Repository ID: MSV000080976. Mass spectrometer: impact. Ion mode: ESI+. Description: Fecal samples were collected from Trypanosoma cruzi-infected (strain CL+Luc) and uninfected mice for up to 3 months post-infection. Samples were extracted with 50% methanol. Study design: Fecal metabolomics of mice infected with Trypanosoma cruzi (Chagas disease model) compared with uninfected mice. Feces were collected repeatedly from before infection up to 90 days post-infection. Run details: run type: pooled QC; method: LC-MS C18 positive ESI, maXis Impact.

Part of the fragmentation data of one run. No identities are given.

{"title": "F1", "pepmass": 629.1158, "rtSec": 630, "peaks": [[447.2938, 999], [505.3387, 976], [389.2525, 912], [621.4193, 912], [563.3812, 860], [117.0962, 785], [627.4174, 720], [409.2690, 631], [175.1351, 596], [438.2913, 504]]}

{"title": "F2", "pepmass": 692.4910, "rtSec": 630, "peaks": [[688.9689, 999], [689.2188, 718], [689.4632, 471], [389.2526, 426], [175.1371, 389], [505.3377, 389], [679.4642, 356], [621.4187, 352], [417.2631, 290], [447.2922, 285]]}

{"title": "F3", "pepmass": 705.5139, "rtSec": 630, "peaks": [[702.1407, 999], [702.4755, 954], [701.8026, 726], [702.8078, 380], [505.3365, 248], [439.2797, 235], [447.2952, 217], [410.2617, 213], [679.4599, 192], [468.3030, 190]]}

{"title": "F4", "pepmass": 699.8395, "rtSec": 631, "peaks": [[677.7972, 999], [439.2794, 902], [643.7739, 813], [409.2693, 803], [677.4600, 756], [468.3042, 737], [526.3405, 673], [410.2624, 649], [643.4349, 647], [697.4653, 640]]}

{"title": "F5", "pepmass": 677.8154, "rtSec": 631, "peaks": [[675.4479, 999], [675.1976, 989], [674.9464, 614], [675.6992, 516], [675.9484, 309], [117.0952, 302], [389.2560, 244], [175.1380, 208], [108.0908, 206], [674.2194, 205]]}

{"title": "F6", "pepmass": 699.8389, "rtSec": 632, "peaks": [[677.4620, 999], [677.7979, 787], [678.1330, 575], [697.4657, 485], [497.3231, 447], [391.2323, 409], [439.2819, 403], [117.0952, 388], [468.3015, 371], [447.2938, 350]]}

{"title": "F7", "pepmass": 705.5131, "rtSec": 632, "peaks": [[702.1379, 999], [702.4750, 765], [701.8048, 543], [702.8099, 291], [679.4622, 266], [468.3011, 256], [447.2951, 237], [117.0956, 231], [505.3344, 186], [438.2886, 184]]}

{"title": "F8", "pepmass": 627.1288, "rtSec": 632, "peaks": [[447.2960, 999], [389.2530, 894], [621.4210, 707], [563.3799, 613], [380.2512, 559], [505.3365, 544], [438.2924, 492], [117.0947, 478], [409.2722, 477], [313.2012, 438]]}

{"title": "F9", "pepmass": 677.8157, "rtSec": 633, "peaks": [[675.4467, 999], [675.1976, 916], [674.9471, 687], [675.6984, 512], [389.2546, 492], [447.2944, 424], [117.0954, 396], [453.2930, 340], [424.2743, 327], [505.3364, 294]]}

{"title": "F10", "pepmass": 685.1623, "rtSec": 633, "peaks": [[447.2934, 999], [446.2863, 965], [388.2453, 868], [117.0955, 850], [467.3135, 812], [533.3516, 738], [417.2658, 717], [475.3101, 712], [504.3286, 699], [438.2888, 689]]}

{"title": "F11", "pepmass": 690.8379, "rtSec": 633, "peaks": [[688.7169, 999], [688.4667, 704], [688.9670, 676], [687.7999, 635], [687.4642, 544], [689.2156, 479], [687.1274, 324], [621.4175, 248], [447.2942, 246], [417.2652, 230]]}

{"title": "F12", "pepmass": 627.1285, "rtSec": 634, "peaks": [[447.2963, 999], [563.3781, 798], [505.3370, 752], [621.4213, 681], [389.2544, 679], [409.2695, 672], [467.3101, 657], [496.3334, 519], [438.2909, 466], [380.2479, 426]]}

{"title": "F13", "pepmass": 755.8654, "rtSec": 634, "peaks": [[678.1271, 999], [157.1261, 931], [99.0844, 875], [117.0957, 837], [677.4574, 811], [740.8434, 721], [359.2276, 710], [468.3022, 687], [692.1324, 672], [410.2605, 653]]}

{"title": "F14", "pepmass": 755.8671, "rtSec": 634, "peaks": [[117.0962, 999], [677.7860, 802], [741.1668, 730], [175.1349, 598], [447.2946, 567], [753.5011, 559], [177.1157, 554], [432.2646, 551], [133.0872, 536], [482.3132, 523]]}

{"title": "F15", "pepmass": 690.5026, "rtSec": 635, "peaks": [[688.7144, 999], [687.4619, 958], [688.9665, 836], [688.4641, 762], [687.1254, 736], [687.7933, 419], [688.1304, 331], [686.7910, 312], [505.3352, 192], [447.2928, 182]]}

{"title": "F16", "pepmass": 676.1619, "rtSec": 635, "peaks": [[673.4578, 999], [673.7093, 849], [447.2936, 754], [673.9599, 676], [389.2513, 592], [673.1208, 587], [563.3781, 541], [453.2938, 535], [424.2749, 525], [482.3168, 512]]}

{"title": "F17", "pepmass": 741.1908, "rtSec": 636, "peaks": [[721.4864, 999], [739.2623, 785], [692.4697, 779], [737.4980, 733], [692.8032, 685], [692.1350, 670], [721.8217, 611], [175.1367, 581], [395.2481, 558], [738.5002, 494]]}

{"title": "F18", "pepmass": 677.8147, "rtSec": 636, "peaks": [[675.4440, 999], [675.1944, 883], [453.2943, 782], [447.2934, 641], [563.3801, 621], [675.6940, 593], [674.9490, 591], [424.2727, 566], [389.2542, 545], [621.4180, 535]]}

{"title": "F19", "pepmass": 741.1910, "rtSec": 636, "peaks": [[737.4929, 999], [117.0960, 944], [175.1364, 857], [692.4713, 794], [739.4930, 779], [475.3054, 771], [424.2715, 756], [738.4958, 713], [721.4857, 678], [99.0841, 641]]}

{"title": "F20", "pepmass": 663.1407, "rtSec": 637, "peaks": [[661.4741, 999], [447.2932, 894], [108.0904, 752], [467.3080, 734], [563.3764, 726], [117.0943, 693], [175.1367, 666], [643.7742, 665], [389.2512, 612], [621.4174, 596]]}

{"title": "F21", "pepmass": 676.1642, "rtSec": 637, "peaks": [[673.4581, 999], [673.9575, 750], [673.7126, 691], [424.2740, 560], [621.4168, 469], [409.2667, 449], [674.2072, 442], [563.3773, 426], [505.3352, 423], [453.2945, 421]]}

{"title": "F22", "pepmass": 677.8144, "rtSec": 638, "peaks": [[447.2961, 999], [424.2739, 894], [675.4499, 878], [395.2535, 817], [389.2521, 790], [409.2695, 733], [651.4264, 730], [117.0955, 663], [380.2474, 662], [453.2921, 660]]}

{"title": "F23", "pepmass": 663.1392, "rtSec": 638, "peaks": [[447.2919, 999], [621.4200, 777], [661.4684, 725], [563.3795, 716], [175.1380, 700], [489.3256, 631], [505.3365, 618], [117.0947, 612], [186.1274, 607], [460.2979, 597]]}

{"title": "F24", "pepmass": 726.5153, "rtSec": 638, "peaks": [[117.0949, 999], [723.4827, 905], [677.7968, 859], [724.9922, 739], [724.4976, 733], [707.1459, 687], [453.2992, 652], [710.7314, 644], [706.8073, 634], [157.1256, 626]]}

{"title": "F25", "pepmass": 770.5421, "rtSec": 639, "peaks": [[741.1669, 999], [769.0251, 957], [755.5104, 899], [740.8311, 719], [505.3402, 706], [768.7701, 676], [741.5008, 645], [755.8399, 626], [621.4142, 594], [756.1824, 594]]}

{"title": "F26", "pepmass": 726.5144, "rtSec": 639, "peaks": [[505.3368, 999], [723.4937, 934], [679.4634, 923], [677.7964, 894], [724.9907, 893], [117.0949, 770], [621.4156, 711], [468.3008, 684], [395.2504, 667], [447.2978, 652]]}

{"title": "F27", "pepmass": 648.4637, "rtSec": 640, "peaks": [[447.2908, 999], [628.7626, 947], [505.3364, 767], [117.0942, 757], [563.3822, 674], [629.0971, 648], [389.2530, 614], [467.3108, 569], [438.2890, 557], [175.1382, 549]]}

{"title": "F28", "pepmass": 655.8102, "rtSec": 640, "peaks": [[652.9338, 999], [653.1838, 976], [653.4343, 961], [438.2923, 531], [653.6846, 509], [431.2799, 501], [402.2605, 424], [409.2685, 360], [467.3073, 359], [460.3024, 348]]}

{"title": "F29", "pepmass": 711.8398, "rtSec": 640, "peaks": [[710.2356, 999], [709.9851, 657], [692.7974, 200], [692.1373, 190], [663.1201, 181], [692.4694, 178], [663.4577, 150], [389.2531, 121], [115.0791, 118], [562.3767, 118]]}

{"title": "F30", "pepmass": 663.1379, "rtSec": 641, "peaks": [[447.2950, 999], [117.0947, 849], [389.2523, 831], [621.4201, 763], [563.3819, 739], [505.3356, 692], [431.2816, 641], [409.2688, 604], [433.2775, 587], [491.3176, 578]]}

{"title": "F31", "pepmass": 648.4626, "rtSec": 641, "peaks": [[447.2930, 999], [563.3751, 703], [409.2669, 647], [389.2529, 632], [505.3348, 599], [621.4182, 553], [438.2916, 513], [117.0962, 503], [409.7681, 501], [496.3328, 482]]}

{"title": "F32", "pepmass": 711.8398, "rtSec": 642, "peaks": [[710.2388, 999], [709.9860, 796], [692.4708, 282], [505.3323, 268], [663.4521, 259], [438.2869, 235], [709.4808, 224], [117.0931, 199], [662.7930, 194], [663.1216, 190]]}

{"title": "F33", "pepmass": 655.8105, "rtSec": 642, "peaks": [[653.4346, 999], [653.1823, 761], [652.9312, 693], [460.3050, 619], [431.2835, 590], [389.2526, 500], [117.0953, 451], [380.2487, 449], [409.2682, 444], [467.3097, 437]]}

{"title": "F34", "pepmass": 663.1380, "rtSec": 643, "peaks": [[489.3255, 999], [447.2915, 996], [438.2891, 986], [621.4190, 849], [563.3759, 846], [389.2512, 773], [467.3081, 764], [460.3029, 737], [117.0953, 719], [402.2614, 710]]}

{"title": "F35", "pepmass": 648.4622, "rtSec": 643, "peaks": [[447.2926, 999], [389.2528, 927], [563.3775, 857], [621.4168, 776], [505.3359, 734], [467.3093, 624], [380.2476, 617], [175.1366, 532], [438.2896, 516], [117.0946, 507]]}

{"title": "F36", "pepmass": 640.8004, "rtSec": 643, "peaks": [[409.2691, 999], [467.3085, 998], [438.2878, 899], [380.2471, 839], [447.2918, 797], [496.3316, 795], [389.2510, 636], [467.8120, 577], [409.7703, 577], [505.3358, 548]]}

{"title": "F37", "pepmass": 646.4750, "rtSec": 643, "peaks": [[389.2534, 999], [409.2687, 944], [447.2932, 922], [643.4385, 853], [505.3371, 829], [438.2868, 809], [467.3105, 713], [643.7734, 634], [621.4171, 579], [563.3802, 575]]}

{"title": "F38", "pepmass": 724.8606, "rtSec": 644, "peaks": [[721.4851, 999], [721.1485, 683], [721.8171, 670], [722.1579, 286], [721.2406, 255], [722.4825, 253], [438.2878, 251], [526.3411, 213], [447.2897, 197], [721.7498, 186]]}

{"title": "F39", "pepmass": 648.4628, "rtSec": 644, "peaks": [[447.2947, 999], [645.6767, 814], [438.2908, 754], [467.3111, 753], [621.4183, 695], [389.2522, 665], [563.3748, 642], [505.3350, 612], [409.2693, 609], [645.4266, 588]]}

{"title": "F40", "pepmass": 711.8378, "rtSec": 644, "peaks": [[709.9829, 999], [710.2379, 836], [447.2983, 507], [475.3061, 401], [389.2559, 397], [679.4594, 372], [467.3076, 356], [388.2448, 316], [117.0935, 313], [621.4144, 302]]}

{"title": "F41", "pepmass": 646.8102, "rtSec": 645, "peaks": [[621.4206, 999], [389.2517, 917], [447.2947, 900], [438.2892, 855], [505.3362, 803], [563.3752, 786], [467.3100, 735], [409.2701, 715], [117.0942, 624], [380.2492, 473]]}

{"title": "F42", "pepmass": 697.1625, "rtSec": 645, "peaks": [[447.2924, 999], [677.4603, 866], [409.2704, 720], [389.2541, 706], [438.2917, 630], [679.4615, 617], [677.7911, 607], [678.7030, 594], [419.2602, 538], [648.7726, 503]]}

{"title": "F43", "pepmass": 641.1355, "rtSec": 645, "peaks": [[438.2907, 999], [467.3111, 999], [409.2688, 979], [447.2946, 872], [496.3313, 751], [389.2520, 730], [380.2472, 699], [117.0956, 506], [467.8123, 476], [438.7933, 468]]}

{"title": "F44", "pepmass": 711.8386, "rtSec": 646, "peaks": [[710.2352, 999], [709.9849, 636], [505.3353, 561], [446.2882, 497], [438.2917, 465], [447.2961, 441], [475.3125, 428], [117.0952, 414], [533.3481, 384], [388.2483, 360]]}

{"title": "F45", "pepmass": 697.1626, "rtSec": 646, "peaks": [[409.2716, 999], [389.2527, 886], [438.2914, 846], [679.4583, 836], [563.3778, 786], [447.2945, 777], [505.3359, 745], [648.4460, 732], [651.4289, 728], [395.2553, 709]]}

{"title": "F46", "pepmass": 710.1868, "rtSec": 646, "peaks": [[706.8134, 999], [707.1429, 869], [706.4746, 703], [707.4771, 548], [447.2938, 460], [409.2704, 310], [446.2854, 309], [621.4220, 299], [475.3062, 298], [175.1357, 279]]}

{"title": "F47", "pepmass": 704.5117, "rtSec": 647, "peaks": [[648.4442, 999], [648.1132, 702], [648.7764, 691], [446.2899, 510], [417.2646, 494], [475.3100, 469], [438.2889, 459], [447.2952, 440], [533.3476, 423], [409.2716, 412]]}

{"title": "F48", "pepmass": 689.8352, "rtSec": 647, "peaks": [[453.2969, 999], [467.3101, 890], [438.2889, 863], [447.2918, 716], [395.2541, 689], [648.4468, 688], [409.2729, 667], [117.0960, 631], [424.2781, 607], [505.3359, 583]]}

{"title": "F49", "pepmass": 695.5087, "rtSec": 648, "peaks": [[692.4722, 999], [693.1395, 551], [467.3161, 545], [447.2974, 541], [389.2533, 520], [563.3800, 486], [692.8112, 479], [175.1379, 472], [453.3015, 472], [692.1339, 462]]}

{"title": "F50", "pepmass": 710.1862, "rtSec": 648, "peaks": [[706.8120, 999], [707.1450, 549], [706.4758, 460], [707.4824, 440], [446.2896, 286], [447.2960, 251], [417.2657, 251], [117.0954, 241], [409.2703, 240], [380.2497, 235]]}

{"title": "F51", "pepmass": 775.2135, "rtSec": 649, "peaks": [[760.5232, 999], [438.2889, 846], [697.4833, 805], [467.3136, 734], [697.1472, 685], [525.3522, 639], [726.4960, 636], [409.2680, 570], [447.2930, 551], [117.0937, 510]]}

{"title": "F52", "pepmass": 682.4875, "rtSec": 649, "peaks": [[680.7198, 999], [679.4578, 878], [678.9509, 849], [680.4664, 773], [680.9668, 675], [663.1212, 457], [679.2066, 415], [117.0955, 409], [662.7870, 382], [389.2533, 293]]}

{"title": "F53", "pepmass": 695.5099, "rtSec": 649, "peaks": [[692.4717, 999], [693.4583, 911], [693.2123, 859], [467.3145, 681], [563.3802, 596], [447.2929, 588], [692.1426, 588], [389.2525, 585], [692.9579, 579], [117.0966, 570]]}

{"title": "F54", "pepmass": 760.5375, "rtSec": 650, "peaks": [[697.1483, 999], [757.5270, 672], [711.4860, 625], [711.8236, 581], [740.8438, 541], [758.0104, 523], [758.5254, 474], [758.2593, 419], [157.1262, 402], [648.7769, 391]]}

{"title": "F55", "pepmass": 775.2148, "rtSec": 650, "peaks": [[696.8105, 999], [496.3322, 846], [117.0953, 801], [99.0849, 680], [467.3112, 680], [697.1524, 670], [760.5196, 630], [760.1836, 615], [175.1374, 582], [380.2519, 557]]}

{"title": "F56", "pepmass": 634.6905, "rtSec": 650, "peaks": [[117.0948, 999], [108.0907, 887], [447.2939, 804], [175.1392, 765], [621.4122, 724], [563.3780, 637], [157.1259, 560], [505.3323, 532], [631.4330, 474], [632.4430, 467]]}

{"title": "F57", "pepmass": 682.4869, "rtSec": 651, "peaks": [[680.4683, 999], [680.9684, 831], [680.7195, 819], [678.9531, 784], [679.4573, 676], [679.2000, 541], [505.3350, 328], [663.1207, 310], [662.7842, 302], [389.2528, 295]]}

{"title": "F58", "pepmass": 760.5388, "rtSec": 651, "peaks": [[758.5123, 999], [757.5112, 793], [757.7635, 755], [99.0844, 643], [758.0114, 607], [758.2697, 602], [697.1399, 567], [696.8112, 537], [554.3745, 514], [606.3932, 514]]}

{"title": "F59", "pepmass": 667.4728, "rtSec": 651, "peaks": [[648.1094, 999], [648.4456, 991], [648.7783, 589], [664.1250, 246], [663.7927, 246], [649.1141, 212], [505.3369, 171], [409.2687, 159], [664.4591, 149], [117.0959, 130]]}

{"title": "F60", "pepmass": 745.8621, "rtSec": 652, "peaks": [[697.1414, 999], [726.1630, 618], [726.4987, 492], [697.4753, 453], [482.3185, 398], [696.8065, 387], [99.0859, 298], [726.8293, 290], [743.5123, 265], [511.3351, 253]]}

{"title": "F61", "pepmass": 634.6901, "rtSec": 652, "peaks": [[631.1765, 999], [631.4365, 821], [117.0937, 571], [447.2997, 539], [632.4412, 539], [108.0894, 522], [175.1386, 513], [99.0857, 508], [621.4182, 477], [87.0489, 450]]}

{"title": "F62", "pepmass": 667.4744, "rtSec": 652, "peaks": [[648.4434, 999], [648.1070, 711], [648.7760, 620], [389.2528, 273], [663.7884, 234], [505.3356, 227], [447.2958, 226], [409.2729, 223], [438.2859, 214], [649.1057, 207]]}

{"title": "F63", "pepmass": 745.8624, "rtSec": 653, "peaks": [[697.1438, 999], [697.4755, 806], [117.0932, 654], [696.8129, 654], [726.4887, 618], [682.1267, 584], [563.3665, 520], [175.1357, 507], [157.1252, 492], [409.2688, 487]]}

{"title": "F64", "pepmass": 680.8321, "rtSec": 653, "peaks": [[677.7099, 999], [677.9570, 791], [677.4575, 643], [678.4536, 516], [678.2075, 372], [678.7020, 343], [678.9506, 273], [447.2919, 179], [677.7975, 171], [505.3368, 158]]}

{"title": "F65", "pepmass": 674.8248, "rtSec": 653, "peaks": [[402.2623, 999], [460.3058, 939], [438.2907, 784], [648.7744, 755], [489.3231, 709], [467.3113, 656], [389.2526, 650], [375.2366, 614], [175.1355, 598], [431.2838, 597]]}

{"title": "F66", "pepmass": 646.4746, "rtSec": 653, "peaks": [[409.2673, 999], [389.2492, 978], [563.3745, 902], [438.2910, 813], [643.4382, 813], [621.4127, 763], [447.2934, 736], [467.3099, 665], [525.3503, 631], [554.3704, 626]]}

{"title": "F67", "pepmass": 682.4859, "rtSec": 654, "peaks": [[680.4643, 999], [680.7180, 765], [680.9716, 634], [679.4569, 570], [460.3017, 456], [447.2938, 415], [438.2867, 370], [518.3432, 346], [467.3065, 343], [489.3199, 340]]}

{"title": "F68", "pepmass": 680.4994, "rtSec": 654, "peaks": [[677.7079, 999], [677.4563, 909], [677.9573, 845], [678.2101, 601], [678.4541, 524], [678.7006, 292], [678.9504, 207], [621.4145, 179], [409.2689, 157], [678.1285, 150]]}

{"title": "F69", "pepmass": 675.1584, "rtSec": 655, "peaks": [[431.2798, 999], [438.2878, 980], [433.2765, 959], [447.2939, 870], [402.2625, 859], [460.3023, 820], [409.2697, 816], [117.0953, 796], [373.2388, 743], [467.3088, 696]]}

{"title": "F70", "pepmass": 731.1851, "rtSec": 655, "peaks": [[711.8225, 999], [682.4631, 899], [728.4895, 751], [682.1290, 677], [712.1531, 625], [711.4784, 595], [728.0043, 588], [417.2573, 571], [728.2515, 547], [682.7970, 538]]}

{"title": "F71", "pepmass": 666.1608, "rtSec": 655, "peaks": [[663.1176, 999], [663.4503, 924], [662.7838, 713], [662.9532, 531], [662.7017, 484], [438.2923, 465], [389.2491, 376], [447.2921, 352], [505.3349, 349], [467.3130, 333]]}

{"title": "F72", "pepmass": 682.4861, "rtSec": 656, "peaks": [[680.7185, 999], [680.9680, 651], [680.4686, 596], [679.4575, 587], [431.2815, 509], [447.2937, 421], [409.2721, 397], [467.3047, 374], [438.2889, 371], [518.3456, 352]]}

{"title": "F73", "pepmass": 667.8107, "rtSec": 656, "peaks": [[467.3120, 999], [447.2958, 946], [389.2522, 691], [621.4197, 683], [438.2905, 647], [563.3770, 633], [409.2726, 589], [505.3337, 558], [496.3330, 521], [648.1113, 477]]}

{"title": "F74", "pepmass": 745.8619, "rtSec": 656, "peaks": [[526.3428, 999], [497.3168, 878], [447.2956, 826], [439.2776, 794], [468.3031, 784], [117.0952, 771], [737.4980, 759], [621.4229, 695], [391.2359, 690], [731.1716, 678]]}

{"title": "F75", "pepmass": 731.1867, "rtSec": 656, "peaks": [[682.4658, 999], [682.1292, 749], [438.2920, 640], [728.5024, 640], [389.2551, 630], [475.3088, 573], [117.0959, 546], [447.2948, 494], [679.4622, 491], [446.2879, 472]]}

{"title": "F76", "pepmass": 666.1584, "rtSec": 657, "peaks": [[663.1156, 999], [447.2949, 950], [467.3115, 765], [663.4545, 734], [438.2884, 708], [389.2528, 691], [409.2680, 684], [505.3363, 609], [662.7820, 607], [662.7059, 581]]}

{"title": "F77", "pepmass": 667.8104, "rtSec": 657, "peaks": [[447.2921, 999], [505.3353, 882], [409.2671, 833], [467.3108, 819], [621.4203, 741], [438.2909, 738], [389.2548, 691], [563.3749, 650], [496.3293, 642], [380.2494, 604]]}

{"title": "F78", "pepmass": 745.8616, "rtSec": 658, "peaks": [[731.1623, 999], [496.3311, 743], [438.2885, 694], [439.2758, 692], [526.3431, 690], [467.3109, 654], [447.2950, 628], [497.3206, 623], [389.2556, 595], [468.2996, 586]]}

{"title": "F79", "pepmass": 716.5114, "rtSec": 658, "peaks": [[714.2325, 999], [713.9824, 922], [714.4880, 689], [714.7328, 473], [697.1426, 436], [667.7889, 356], [714.9752, 342], [667.4564, 317], [696.8118, 229], [668.4630, 194]]}

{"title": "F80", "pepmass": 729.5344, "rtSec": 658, "peaks": [[726.4920, 999], [726.1572, 675], [726.8241, 441], [725.8229, 431], [682.4632, 356], [447.2924, 289], [417.2657, 281], [475.3104, 269], [682.7959, 243], [682.1330, 242]]}

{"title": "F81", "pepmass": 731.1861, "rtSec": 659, "peaks": [[504.3262, 999], [728.4990, 999], [533.3564, 875], [621.4169, 854], [417.2685, 850], [682.4628, 803], [117.0954, 801], [438.2870, 771], [447.2948, 764], [388.2443, 716]]}

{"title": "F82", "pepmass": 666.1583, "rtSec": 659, "peaks": [[389.2535, 999], [447.2943, 982], [467.3129, 913], [409.2718, 904], [621.4183, 866], [563.3771, 799], [438.2894, 769], [380.2503, 675], [505.3356, 645], [496.3318, 641]]}

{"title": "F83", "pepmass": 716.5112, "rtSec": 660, "peaks": [[714.4844, 999], [714.2395, 964], [713.9846, 814], [714.9810, 725], [667.7914, 712], [714.7344, 615], [668.1251, 387], [679.4618, 342], [453.2974, 306], [667.4609, 299]]}

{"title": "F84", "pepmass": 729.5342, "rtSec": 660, "peaks": [[726.1614, 999], [726.4900, 950], [725.8224, 712], [447.2916, 595], [726.8252, 561], [117.0967, 381], [504.3320, 381], [417.2680, 380], [467.3122, 376], [621.4244, 326]]}

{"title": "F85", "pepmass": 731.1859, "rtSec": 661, "peaks": [[438.2936, 999], [447.2947, 918], [467.3114, 878], [409.2691, 846], [446.2883, 822], [716.1545, 820], [729.4848, 741], [475.3060, 719], [682.4712, 715], [563.3764, 704]]}

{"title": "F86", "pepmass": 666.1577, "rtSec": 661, "peaks": [[621.4213, 999], [447.2933, 798], [505.3366, 756], [389.2532, 732], [496.3345, 704], [438.2895, 681], [467.3101, 652], [409.2691, 580], [380.2493, 561], [563.3782, 539]]}

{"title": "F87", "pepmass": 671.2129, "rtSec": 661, "peaks": [[667.7925, 999], [668.1269, 894], [668.4613, 378], [667.4579, 228], [668.7955, 158], [669.1312, 50], [669.4642, 17]]}

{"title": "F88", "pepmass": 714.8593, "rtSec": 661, "peaks": [[667.7900, 999], [711.8188, 875], [667.4564, 803], [711.4783, 526], [668.1301, 487], [453.2975, 465], [447.2918, 410], [712.1488, 347], [438.2883, 344], [482.3176, 330]]}

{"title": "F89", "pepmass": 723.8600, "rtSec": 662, "peaks": [[667.7910, 999], [667.4586, 716], [668.1299, 477], [701.4814, 236], [701.8195, 224], [721.4856, 220], [446.2893, 219], [668.4637, 207], [504.3282, 199], [702.4849, 194]]}

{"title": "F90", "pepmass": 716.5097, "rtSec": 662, "peaks": [[714.2335, 999], [713.9808, 944], [714.4813, 919], [714.7309, 670], [667.7903, 660], [714.9816, 596], [668.1251, 505], [424.2736, 445], [482.3121, 399], [395.2544, 361]]}

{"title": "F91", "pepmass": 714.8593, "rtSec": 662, "peaks": [[667.7911, 999], [667.4521, 954], [711.8189, 809], [482.3128, 662], [453.2965, 614], [711.4844, 614], [438.2886, 549], [679.4595, 517], [447.2907, 507], [99.0827, 440]]}

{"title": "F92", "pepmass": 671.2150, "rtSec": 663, "peaks": [[667.7899, 999], [668.1247, 892], [668.4591, 384], [667.4556, 223], [668.7933, 155], [669.1277, 52], [669.4637, 15]]}

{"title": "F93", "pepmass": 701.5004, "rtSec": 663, "peaks": [[699.4766, 999], [699.2276, 923], [699.7258, 656], [682.4667, 567], [698.9770, 464], [682.1359, 434], [682.7975, 401], [699.9805, 277], [409.2759, 161], [679.4578, 147]]}

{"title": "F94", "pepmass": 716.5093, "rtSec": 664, "peaks": [[714.4827, 999], [714.2354, 992], [713.9820, 867], [714.7335, 709], [714.9809, 517], [424.2727, 451], [482.3183, 364], [679.4601, 339], [395.2547, 337], [621.4230, 333]]}

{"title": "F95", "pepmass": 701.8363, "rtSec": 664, "peaks": [[699.4774, 999], [699.7341, 542], [698.9749, 508], [699.2326, 488], [682.4638, 395], [682.1293, 264], [699.9840, 224], [682.8020, 191], [175.1327, 162], [431.2828, 153]]}

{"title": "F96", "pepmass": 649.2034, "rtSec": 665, "peaks": [[647.4470, 999], [645.6746, 925], [646.4573, 886], [108.0900, 815], [505.3421, 762], [646.9634, 716], [645.9297, 554], [447.2955, 533], [359.2287, 445], [351.2286, 424]]}

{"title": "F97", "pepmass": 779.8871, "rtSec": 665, "peaks": [[731.1559, 999], [716.8325, 895], [716.4889, 852], [667.7996, 770], [702.1475, 614], [424.2797, 558], [175.1373, 554], [511.3306, 536], [526.3458, 536], [731.4949, 532]]}

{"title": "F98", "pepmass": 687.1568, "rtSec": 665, "peaks": [[667.4576, 999], [667.7925, 866], [668.1247, 372], [668.4581, 230], [671.1957, 96], [670.9426, 94], [683.4673, 82], [671.4502, 78], [683.8113, 70], [668.7933, 68]]}

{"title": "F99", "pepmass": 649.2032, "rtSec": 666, "peaks": [[647.4397, 999], [646.4669, 413], [646.9633, 387], [645.6808, 369], [389.2568, 316], [133.0891, 288], [115.0799, 275], [431.2751, 275], [505.3480, 275], [496.3266, 256]]}

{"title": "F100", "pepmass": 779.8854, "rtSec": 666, "peaks": [[716.4833, 999], [716.1456, 946], [667.4540, 937], [731.5125, 747], [505.3456, 614], [667.7856, 574], [702.4812, 548], [668.1105, 530], [380.2540, 517], [778.1844, 500]]}
